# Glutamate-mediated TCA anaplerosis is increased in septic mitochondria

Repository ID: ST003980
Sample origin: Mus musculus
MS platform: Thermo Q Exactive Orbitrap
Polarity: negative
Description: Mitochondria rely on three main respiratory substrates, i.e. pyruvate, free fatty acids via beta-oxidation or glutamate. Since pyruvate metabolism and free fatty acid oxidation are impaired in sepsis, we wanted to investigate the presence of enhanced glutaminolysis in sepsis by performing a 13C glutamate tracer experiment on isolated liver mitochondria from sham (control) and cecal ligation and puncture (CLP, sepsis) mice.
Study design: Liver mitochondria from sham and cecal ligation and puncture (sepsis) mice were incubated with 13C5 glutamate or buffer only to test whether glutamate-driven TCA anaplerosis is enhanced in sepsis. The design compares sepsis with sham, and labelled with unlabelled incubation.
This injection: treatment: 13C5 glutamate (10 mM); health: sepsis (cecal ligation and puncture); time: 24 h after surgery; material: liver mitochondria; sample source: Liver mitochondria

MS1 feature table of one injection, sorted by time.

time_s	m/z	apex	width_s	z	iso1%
106	87.009	4.1e5	2	-	-
106	551.163	2.2e5	7	-	-
107	401.120	7.7e5	5	-	-
107	208.060	9.3e5	7	-	-
107	522.185	7.5e5	9	-	-
107	832.274	2.5e5	11	1	28
107	119.034	2.1e5	4	-	-
108	79.957	8.4e5	3	-	-
108	400.093	8.4e5	15	-	-
108	179.015	7.6e5	7	-	-
108	766.230	2.9e5	13	-	-
108	134.047	5.3e5	4	-	-
109	490.162	1.2e6	22	1	20
109	341.101	8.1e5	3	-	-
109	71.014	2.3e5	9	-	-
110	101.025	9.9e5	2	-	-
110	79.958	4.2e5	5	-	-
110	121.030	7.3e5	5	-	-
110	550.206	3.8e5	7	-	-
110	914.274	2.1e5	20	1	40
111	102.976	4.7e5	2	-	-
111	116.072	4.5e5	18	-	-
111	425.088	2.1e5	16	-	-
112	221.025	2.9e6	5	1	7
112	79.957	1.1e6	9	-	-
112	208.060	9.2e5	6	-	-
112	101.025	8.2e5	108	-	-
112	89.025	8.0e5	112	-	-
112	116.072	4.8e5	3	-	-
112	632.185	3.2e5	13	1	30
112	781.234	2.4e5	6	-	-
113	181.010	2.7e6	28	-	-
113	102.976	1.8e6	11	-	-
113	178.958	1.4e6	8	-	-
113	75.009	1.0e6	136	-	-
113	105.038	9.7e5	55	-	-
113	103.040	8.7e5	114	-	-
113	121.030	7.7e5	4	-	-
113	417.138	7.3e5	5	-	-
113	183.006	7.0e5	13	-	-
113	134.048	6.7e5	110	-	-
113	263.036	5.7e5	19	1	8
113	142.991	4.3e5	19	-	-
113	140.995	4.3e5	24	-	-
113	115.040	4.1e5	132	-	-
113	192.974	2.6e5	12	-	-
113	119.035	2.4e5	7	-	-
114	166.995	3.6e5	19	-	-
117	423.113	4.9e5	18	1	21
117	267.147	4.2e5	13	-	-
118	483.135	1.0e6	14	1	19
118	341.102	4.1e5	4	-	-
118	401.121	2.3e5	3	-	-
121	221.025	3.0e6	5	-	-
121	179.015	2.3e6	22	-	-
121	121.030	9.1e5	104	-	-
121	79.957	8.0e5	27	-	-
121	207.010	5.3e5	28	-	-
121	139.000	3.7e5	34	-	-
121	113.025	2.8e5	104	-	-
121	232.976	2.6e5	110	-	-
121	230.115	2.0e5	18	-	-
122	208.060	4.5e5	11	-	-
123	291.990	2.1e5	52	-	-
124	417.139	6.2e5	25	1	16
124	221.025	2.6e6	3	-	-
124	148.044	1.0e6	22	1	7
124	164.999	3.1e5	29	-	-
125	208.060	5.1e5	12	-	-
126	141.017	3.2e6	13	-	-
126	203.105	6.9e5	18	-	-
126	114.056	6.4e5	111	-	-
126	208.071	4.8e5	10	-	-
126	208.061	4.8e5	16	-	-
126	249.979	3.3e5	105	-	-
126	256.992	2.8e5	20	-	-
133	258.147	5.9e5	38	-	-
135	141.017	3.3e6	7	-	-
135	179.015	1.7e6	22	-	-
135	159.103	1.1e6	75	-	-
135	244.131	6.5e5	35	-	-
135	208.071	3.0e5	40	-	-
135	205.066	2.7e5	45	-	-
135	144.067	2.1e5	268	-	-
135	320.174	2.0e5	15	1	19
136	219.082	4.2e5	32	1	7
138	208.061	3.1e5	5	-	-
139	130.088	2.3e6	11	-	-
142	141.017	3.1e6	4	-	-
142	221.025	1.9e6	22	-	-
142	173.094	8.3e5	34	-	-
148	472.206	3.2e5	36	-	-
148	251.105	2.7e5	35	1	16
158	141.017	2.7e6	7	-	-
158	180.067	2.1e6	39	-	-
160	208.063	6.8e5	2	-	-
161	180.067	2.3e6	3	1	10
161	79.957	3.3e5	7	-	-
167	243.063	4.8e5	17	-	-
168	452.136	1.1e6	21	-	-
168	279.040	2.1e5	17	1	13
170	187.109	2.4e6	5	1	9
170	208.062	2.9e5	12	-	-
170	361.143	2.2e5	37	-	-
171	212.091	8.0e5	36	1	10
172	141.017	2.9e6	3	-	-
173	79.957	3.0e5	10	-	-
174	231.136	3.2e5	30	-	-
176	217.120	2.1e6	18	1	11
176	173.094	5.2e5	16	1	9
177	141.017	3.4e6	6	-	-
178	79.957	2.7e5	6	-	-
183	244.131	4.6e5	17	1	11
185	203.105	2.6e5	14	1	11
186	159.103	1.0e6	38	-	-
191	201.125	2.9e5	47	-	-
194	219.082	4.6e5	11	1	9
195	79.957	3.0e5	20	-	-
200	122.025	8.6e5	127	1	6
200	94.030	8.1e5	113	-	-
200	146.025	5.3e5	118	-	-
200	162.020	4.0e5	101	1	11
200	208.060	2.6e5	16	-	-
200	163.004	2.2e5	8	-	-
206	235.077	3.8e5	18	-	-
210	201.026	3.6e5	114	-	-
211	141.017	4.2e6	36	-	-
211	127.015	8.3e5	114	-	-
211	127.002	7.8e5	42	-	-
212	208.061	2.8e5	22	-	-
215	99.009	2.6e5	6	-	-
215	217.004	1.1e6	102	-	-
215	116.929	2.0e5	101	-	-
216	244.131	1.0e6	8	1	10
219	79.957	1.7e6	2	-	-
219	156.013	7.0e5	121	1	7
219	276.053	6.0e5	5	1	12
219	372.072	2.7e5	23	-	-
219	79.957	3.1e6	2	-	-
219	209.063	2.4e6	25	-	-
219	156.103	9.9e5	116	-	-
219	140.108	7.9e5	115	-	-
219	551.186	3.2e5	8	-	-
219	453.204	2.6e5	8	1	22
219	214.182	2.2e5	130	-	-
220	148.041	9.1e5	114	-	-
220	101.025	6.0e5	29	-	-
221	670.174	3.2e5	13	-	-
221	102.976	1.8e6	14	-	-
221	156.013	7.0e5	2	-	-
222	148.041	7.1e5	2	-	-
223	121.030	5.8e5	3	-	-
223	122.025	5.1e5	6	-	-
224	292.043	3.6e5	29	-	-
225	211.073	3.3e5	9	-	-
227	156.103	9.1e5	9	-	-
227	114.056	5.7e5	3	-	-
227	148.041	7.3e5	6	-	-
227	140.108	6.3e5	4	-	-
228	156.013	6.9e5	9	1	10
228	127.015	5.4e5	8	-	-
229	134.048	4.0e5	3	-	-
229	93.973	3.6e5	4	-	-
229	146.025	3.5e5	7	-	-
229	115.040	3.2e5	22	-	-
229	81.953	2.5e5	6	-	-
230	148.041	7.9e5	13	-	-
230	208.035	2.5e5	10	-	-
230	208.094	2.2e5	9	-	-
230	328.066	2.0e5	19	-	-
231	439.121	4.5e6	37	-	-
231	546.290	2.2e6	32	-	-
231	208.109	2.0e5	5	-	-
231	156.013	7.8e5	3	-	-
231	210.064	6.5e5	15	-	-
231	548.286	2.3e5	26	-	-
233	208.061	3.7e6	14	-	-
233	547.294	5.9e5	31	-	-
233	441.116	4.4e5	37	-	-
233	81.953	3.2e5	9	-	-
234	140.108	6.6e5	3	-	-
234	105.038	5.0e5	29	-	-
234	93.972	4.5e5	2	-	-
234	208.032	2.5e5	3	-	-
236	140.108	6.9e5	3	-	-
236	307.991	4.6e5	33	-	-
237	208.095	3.2e5	2	-	-
238	79.956	3.5e5	2	-	-
238	208.060	4.1e6	6	-	-
238	211.064	2.4e6	30	-	-
238	206.050	6.6e5	29	-	-
238	419.143	6.5e5	28	1	16
238	134.048	5.1e5	15	-	-
238	146.025	4.3e5	15	-	-
239	208.076	1.1e6	10	-	-
239	93.973	4.7e5	6	-	-
239	127.015	4.6e5	7	-	-
240	208.078	6.2e5	6	-	-
240	211.073	4.9e5	21	-	-
240	81.953	3.1e5	7	-	-
241	420.138	5.3e5	28	-	-
241	417.124	3.1e5	26	-	-
241	212.065	2.9e5	24	-	-
241	210.065	7.1e5	9	-	-
242	75.009	5.0e5	3	-	-
242	93.972	4.6e5	2	-	-
243	156.013	7.6e5	7	-	-
244	209.073	8.2e5	9	-	-
244	222.045	5.0e5	28	1	14
244	94.030	6.5e5	28	-	-
245	419.134	3.2e6	31	-	-
245	440.124	7.0e5	37	-	-
245	127.015	4.8e5	4	-	-
245	208.084	2.8e5	7	-	-
245	208.026	2.0e5	7	-	-
246	417.126	3.4e5	10	-	-
246	417.131	2.4e5	3	-	-
247	127.015	5.6e5	3	-	-
247	89.025	4.7e5	26	-	-
248	121.030	7.0e5	7	-	-
248	115.040	3.5e5	2	-	-
249	208.061	3.8e6	17	-	-
249	156.103	1.0e6	14	-	-
249	140.108	8.8e5	4	-	-
249	81.953	2.1e5	5	-	-
250	156.013	7.6e5	9	1	9
250	141.017	1.8e6	10	-	-
250	102.976	1.3e6	3	-	-
250	79.957	4.4e5	2	-	-
251	89.025	4.7e5	3	-	-
251	94.030	4.7e5	2	-	-
251	93.973	2.3e5	5	-	-
252	156.103	9.7e5	4	-	-
252	618.348	3.3e5	12	-	-
252	217.120	1.5e6	6	-	-
252	140.108	9.0e5	3	-	-
253	94.030	5.8e5	2	-	-
253	127.015	5.5e5	5	-	-
253	105.038	4.4e5	3	-	-
253	79.958	4.3e5	4	-	-
253	670.174	3.9e5	14	1	25
253	426.193	7.9e5	11	1	17
253	267.074	5.6e5	11	-	-
254	476.148	2.5e5	9	-	-
254	208.079	2.0e5	4	-	-
254	290.069	3.0e6	42	1	9
254	148.041	9.7e5	112	-	-
255	99.009	2.0e5	11	-	-
256	276.053	6.4e5	10	1	10
256	467.220	4.1e5	12	1	20
256	372.072	2.9e5	8	1	14
256	301.132	2.5e5	9	1	18
256	360.136	6.3e5	12	1	7
257	401.132	2.5e5	27	-	-
258	141.017	3.7e6	8	-	-
258	217.120	3.0e6	11	1	11
258	404.100	2.1e5	17	-	-
260	133.052	2.2e6	5	-	-
261	159.103	9.8e5	76	-	-
261	122.025	9.6e5	117	-	-
261	75.009	9.3e5	89	-	-
261	217.004	9.3e5	38	-	-
261	121.030	9.2e5	98	-	-
261	127.015	8.8e5	13	-	-
261	187.109	7.6e5	17	1	8
261	161.046	3.7e5	113	-	-
261	201.026	3.4e5	39	-	-
261	99.009	2.3e5	5	-	-
261	223.021	2.2e5	25	-	-
262	382.118	8.3e5	19	-	-
262	127.002	6.7e5	31	-	-
263	141.017	4.2e6	4	-	-
263	267.100	6.2e5	15	1	13
264	255.049	4.6e5	38	-	-
265	133.052	3.8e6	7	-	-
265	99.009	2.2e5	4	-	-
268	141.017	3.5e6	11	-	-
271	106.070	2.3e6	15	-	-
273	233.067	7.3e5	100	-	-
274	151.060	3.0e5	11	-	-
274	218.140	2.1e5	111	-	-
277	141.017	3.1e6	7	-	-
277	258.147	2.0e6	28	1	12
277	116.929	2.6e5	104	-	-
277	156.013	8.2e5	109	1	7
284	369.080	4.7e5	92	-	-
286	521.150	2.6e5	53	-	-
289	141.017	3.0e6	13	-	-
289	164.072	1.4e6	16	-	-
289	249.032	2.3e5	99	-	-
289	493.181	3.2e5	64	-	-
290	99.009	2.7e5	19	-	-
291	499.168	2.9e5	89	-	-
293	99.009	2.8e5	72	-	-
293	164.072	1.3e6	34	-	-
294	106.070	3.9e6	4	-	-
298	249.092	1.2e6	14	1	11
298	308.126	4.5e5	9	1	17
303	106.070	4.3e6	5	-	-
303	262.088	3.1e5	21	1	11
304	141.017	2.5e6	8	-	-
304	156.103	1.3e6	77	-	-
304	114.056	7.7e5	78	-	-
304	219.082	6.3e5	30	1	9
304	267.100	4.0e5	18	-	-
304	136.041	4.0e5	129	-	-
306	208.066	2.9e6	18	-	-
308	141.017	2.4e6	25	-	-
308	237.089	4.6e5	15	-	-
309	281.115	1.2e6	17	1	13
309	251.105	5.5e5	18	1	13
310	405.188	3.6e5	18	1	15
310	169.099	2.6e5	18	-	-
312	102.976	3.8e5	22	-	-
314	143.119	3.4e5	18	-	-
315	87.045	1.0e6	233	-	-
315	202.128	9.4e5	17	1	6
322	105.038	5.0e5	74	-	-
324	258.147	1.7e6	14	1	12
324	157.135	2.6e5	16	-	-
324	300.194	2.1e5	9	-	-
326	217.120	2.3e6	13	1	10
326	132.049	5.8e5	32	1	18
329	114.056	5.3e5	4	-	-
329	181.010	2.5e5	49	-	-
330	164.072	1.2e6	4	-	-
332	213.125	2.2e5	51	-	-
332	208.066	1.5e6	15	-	-
332	87.045	9.8e5	9	-	-
333	140.108	1.4e6	83	-	-
333	156.103	1.2e6	6	-	-
333	153.067	9.5e5	22	-	-
333	103.040	7.1e5	87	-	-
333	146.046	4.6e5	35	-	-
333	208.085	7.0e5	2	-	-
335	164.072	4.9e6	4	-	-
337	147.046	5.2e5	5	1	9
338	208.085	2.3e6	9	1	3
338	203.068	1.9e6	10	-	-
338	156.103	1.3e6	4	-	-
338	132.049	9.0e5	17	-	-
338	114.056	6.3e5	9	-	-
338	128.036	3.6e5	98	-	-
338	75.009	8.7e5	10	-	-
338	119.035	2.1e5	10	-	-
342	103.040	8.1e5	36	-	-
342	101.025	6.8e5	106	1	5
342	89.025	6.3e5	100	-	-
342	173.045	2.9e6	100	-	-
342	156.103	1.3e6	9	-	-
342	87.045	1.1e6	14	-	-
342	114.056	6.7e5	22	-	-
343	244.131	1.8e6	8	-	-
343	347.097	1.6e6	93	-	-
343	75.009	9.1e5	3	-	-
343	189.052	6.9e5	7	1	7
345	205.110	2.1e5	46	-	-
346	132.031	3.9e5	35	-	-
348	244.131	1.3e6	6	-	-
348	75.009	9.2e5	13	-	-
349	231.136	1.9e6	7	1	11
349	187.109	3.3e5	11	1	9
352	215.141	2.2e6	13	1	11
352	156.103	1.3e6	6	-	-
354	203.068	4.8e6	7	1	8
354	222.101	1.5e6	8	-	-
354	153.067	1.1e6	20	-	-
354	127.015	7.0e5	5	-	-
354	89.025	5.8e5	6	-	-
354	159.078	4.0e5	6	1	7
354	173.094	2.5e5	8	-	-
354	391.136	2.5e5	8	-	-
355	121.030	8.3e5	6	-	-
355	152.060	5.0e5	41	-	-
356	140.108	1.5e6	25	-	-
356	87.045	1.1e6	9	-	-
358	215.141	1.5e6	3	-	-
359	156.103	1.2e6	4	-	-
360	132.049	1.2e6	8	-	-
360	94.030	7.9e5	112	-	-
360	148.041	6.7e5	16	-	-
361	135.057	3.3e5	8	-	-
362	153.067	2.6e6	7	-	-
363	140.108	1.4e6	7	-	-
363	134.036	6.8e5	4	-	-
363	233.079	2.0e6	8	-	-
363	157.091	7.9e5	6	-	-
364	238.096	7.5e5	7	-	-
365	219.063	2.1e6	7	1	7
365	146.046	1.8e6	4	-	-
365	149.056	3.9e5	4	-	-
365	132.049	4.0e6	5	-	-
365	758.337	2.1e5	6	-	-
366	105.066	1.8e6	3	-	-
366	89.043	3.7e5	7	-	-
366	302.130	1.2e6	6	-	-
366	87.045	1.1e6	5	-	-
366	607.274	9.1e5	6	-	-
366	134.049	6.5e5	8	-	-
366	108.074	6.1e5	6	-	-
